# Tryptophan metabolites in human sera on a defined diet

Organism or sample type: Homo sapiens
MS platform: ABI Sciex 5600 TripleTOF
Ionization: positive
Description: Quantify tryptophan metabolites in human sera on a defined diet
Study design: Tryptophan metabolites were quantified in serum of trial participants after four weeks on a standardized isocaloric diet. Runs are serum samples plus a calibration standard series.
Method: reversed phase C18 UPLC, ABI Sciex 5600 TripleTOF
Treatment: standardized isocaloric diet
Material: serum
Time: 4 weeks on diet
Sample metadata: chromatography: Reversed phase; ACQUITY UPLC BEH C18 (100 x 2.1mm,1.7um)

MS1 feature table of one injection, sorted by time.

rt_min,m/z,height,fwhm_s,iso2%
10.43,97.073,8.3e1,23,-
10.43,115.086,7.3e1,11,-
10.43,74.066,7.2e1,30,-
10.43,159.132,6.4e1,39,-
10.47,359.281,8.4e2,9,-
10.47,321.175,7.3e2,18,-
10.47,163.165,1.8e2,16,-
10.47,241.281,1.7e2,25,-
10.47,234.010,1.2e2,21,-
10.47,85.001,1.2e2,67,-
10.47,144.081,1.0e2,25,-
10.47,267.152,7.6e1,21,-
10.47,191.164,7.3e1,28,-
10.50,252.187,5.8e2,16,-
10.50,368.286,3.3e2,7,-
10.50,383.217,1.8e2,16,-
10.50,188.075,1.7e2,69,-
10.50,175.995,1.2e2,25,-
10.50,247.159,1.1e2,25,-
10.50,185.006,7.8e1,16,-
10.54,69.999,3.7e2,55,-
10.54,334.275,1.5e2,25,-
10.54,171.098,1.5e2,28,-
10.58,122.108,8.0e2,28,-
10.58,227.154,2.6e2,21,-
10.58,173.151,2.3e2,25,-
10.58,136.125,1.8e2,30,-
10.58,169.107,1.5e2,16,-
10.58,104.017,1.4e2,16,-
10.58,367.213,1.3e2,18,-
10.58,178.141,1.0e2,39,-
10.58,125.998,9.9e1,25,-
10.58,138.002,7.4e1,28,-
10.62,281.207,1.7e2,28,-
10.62,291.193,1.6e2,53,-
10.62,241.208,1.4e2,18,-
10.62,113.044,1.1e2,37,-
10.62,128.084,9.4e1,18,-
10.62,181.142,8.5e1,25,-
10.62,115.101,7.5e1,14,-
10.66,387.251,7.3e2,18,-
10.66,279.126,5.5e2,11,-
10.66,136.075,4.8e2,32,-
10.66,279.192,4.5e2,9,-
10.66,413.326,3.6e2,11,-
10.66,208.967,3.3e2,39,-
10.66,218.135,3.1e2,23,-
10.66,371.152,2.9e2,32,-
10.66,417.299,2.9e2,14,-
10.66,118.133,2.8e2,18,-
10.66,209.175,2.5e2,23,-
10.66,155.097,2.4e2,14,-
10.66,384.346,2.1e2,18,-
10.66,138.993,1.9e2,62,-
10.66,348.263,1.8e2,25,-
10.66,103.965,1.7e2,30,-
10.66,115.952,1.6e2,9,-
10.66,195.122,9.1e1,30,-
10.70,339.308,1.1e3,14,-
10.70,341.235,1.1e3,9,-
10.70,427.249,7.0e2,18,-
10.70,321.206,3.0e2,14,-
10.70,458.182,2.1e2,9,-
10.70,349.231,1.5e2,23,-
10.70,261.179,1.3e2,23,-
10.70,335.264,1.2e2,25,-
10.70,270.311,1.2e2,69,-
10.70,268.136,1.1e2,14,-
10.70,307.190,1.1e2,21,-
10.70,293.174,1.0e2,23,-
10.73,369.237,9.4e2,12,-
10.73,158.134,8.6e1,21,-
10.77,261.141,7.5e2,14,-
10.77,292.263,2.7e2,21,-
10.77,331.248,2.4e2,14,-
10.77,240.223,2.2e2,14,-
10.81,97.109,7.8e2,14,-
10.81,326.143,7.1e2,9,-
10.81,286.095,3.3e2,11,-
10.81,153.107,3.0e2,11,-
10.81,107.095,2.4e2,14,-
10.81,302.233,1.8e2,21,-
10.85,353.240,5.5e2,14,-
10.85,251.155,3.3e2,11,-
10.85,413.320,2.2e2,21,-
10.85,195.161,2.2e2,21,-
10.89,301.239,8.3e2,16,-
10.89,397.357,6.6e2,11,-
10.89,181.105,2.8e2,16,-
10.89,203.129,2.3e2,14,-
10.89,223.123,2.0e2,16,-
10.89,140.001,1.1e2,30,-
10.89,330.242,1.0e2,30,-
10.89,368.288,9.9e1,21,-
10.93,290.305,1.2e3,7,-
10.93,308.258,3.9e2,21,-
10.93,336.170,1.3e2,34,-
10.93,364.257,1.0e2,11,-
10.93,200.094,9.2e1,39,-
10.96,323.224,1.9e2,16,-
10.96,141.001,1.0e2,16,-
11.00,407.341,1.0e3,14,-
11.00,367.345,7.1e2,9,-
11.00,237.138,6.5e2,14,-
11.00,397.274,4.4e2,12,-
11.00,382.275,3.8e2,9,-
11.00,373.268,3.2e2,16,-
11.00,261.165,2.8e2,18,-
11.00,387.252,2.4e2,18,-
11.00,157.102,2.0e2,16,-
11.00,241.280,2.0e2,41,-
11.00,371.287,1.9e2,16,-
11.00,281.171,1.7e2,16,-
11.00,355.117,1.4e2,21,-
11.00,355.156,1.4e2,44,-
11.00,235.121,1.4e2,23,-
11.00,187.081,1.2e2,18,-
11.00,219.162,1.1e2,14,-
11.00,175.995,1.0e2,21,-
11.00,393.258,1.0e2,21,-
11.00,182.982,9.9e1,74,-
11.00,139.089,9.1e1,30,-
11.04,415.286,9.5e2,14,-
11.04,249.140,3.1e2,18,-
11.08,238.208,1.1e3,7,-
11.08,405.317,9.8e2,11,-
11.08,313.179,5.5e2,16,-
11.08,383.258,4.6e2,7,-
11.08,153.143,3.2e2,18,-
11.08,172.151,2.9e2,32,-
11.08,263.155,1.5e2,11,-
11.08,137.074,1.1e2,18,-
11.08,374.326,1.1e2,16,-
11.08,172.011,1.1e2,37,-
11.08,133.943,9.2e1,32,-
11.08,115.102,7.8e1,18,-
11.12,296.295,4.5e2,12,-
11.12,249.179,3.1e2,16,-
11.12,355.309,2.6e2,14,-
11.12,188.149,1.3e2,23,-
11.12,369.281,1.2e2,23,-
11.16,299.214,4.8e2,21,-
11.16,192.159,2.6e2,14,-
11.16,234.009,1.6e2,18,-
11.19,243.188,9.5e2,11,-
11.19,223.195,7.6e2,11,-
11.19,345.269,7.4e2,9,-
11.19,346.279,5.4e2,16,-
11.19,271.186,2.4e2,32,-
11.19,323.283,2.4e2,25,-
11.19,293.210,1.8e2,57,-
11.19,135.130,1.8e2,21,-
11.19,353.361,1.6e2,37,-
11.19,314.188,1.1e2,39,-
11.19,195.125,9.6e1,18,-
11.19,127.051,8.9e1,41,-
11.19,205.182,8.8e1,21,-
11.23,103.964,1.6e2,7,-
11.23,111.090,7.1e1,34,-
11.27,242.313,8.1e2,14,-
11.27,213.173,5.6e2,14,-
11.27,253.172,3.6e2,14,-
11.27,235.159,3.1e2,34,-
11.27,223.156,1.9e2,30,-
11.27,275.160,1.9e2,11,-
11.27,293.172,1.4e2,32,-
11.31,209.141,1.4e2,30,-
11.31,128.982,1.2e2,37,-
11.31,351.259,9.7e1,23,-
11.31,132.078,8.4e1,34,-
11.35,153.107,1.0e3,7,-
11.35,337.296,9.1e2,21,-
11.35,221.179,6.4e2,23,-
11.35,183.122,5.9e2,16,-
11.35,267.238,4.8e2,14,-
11.35,261.139,4.3e2,18,-
11.35,56.053,3.6e2,14,-
11.35,353.237,3.1e2,28,-
11.35,299.176,2.3e2,46,-
11.35,349.233,2.1e2,32,-
11.35,330.244,1.9e2,18,-
11.35,368.289,1.5e2,14,-
11.35,56.968,1.5e2,74,-
11.35,67.033,1.4e2,44,-
11.35,143.122,1.2e2,21,-
11.35,137.077,7.5e1,12,-
11.35,138.001,7.0e1,28,-
11.39,310.276,1.3e3,14,-
11.39,186.078,9.4e2,53,-
11.39,343.253,7.0e2,9,-
11.39,407.340,6.8e2,14,-
11.39,416.361,6.3e2,12,-
11.39,309.206,6.2e2,14,-
11.39,135.094,6.0e2,14,-
11.39,149.039,5.8e2,12,-
11.39,367.343,5.5e2,11,-
11.39,354.306,5.5e2,16,-
11.39,341.136,3.8e2,51,-
11.39,173.097,3.6e2,55,-
11.39,193.143,3.4e2,62,-
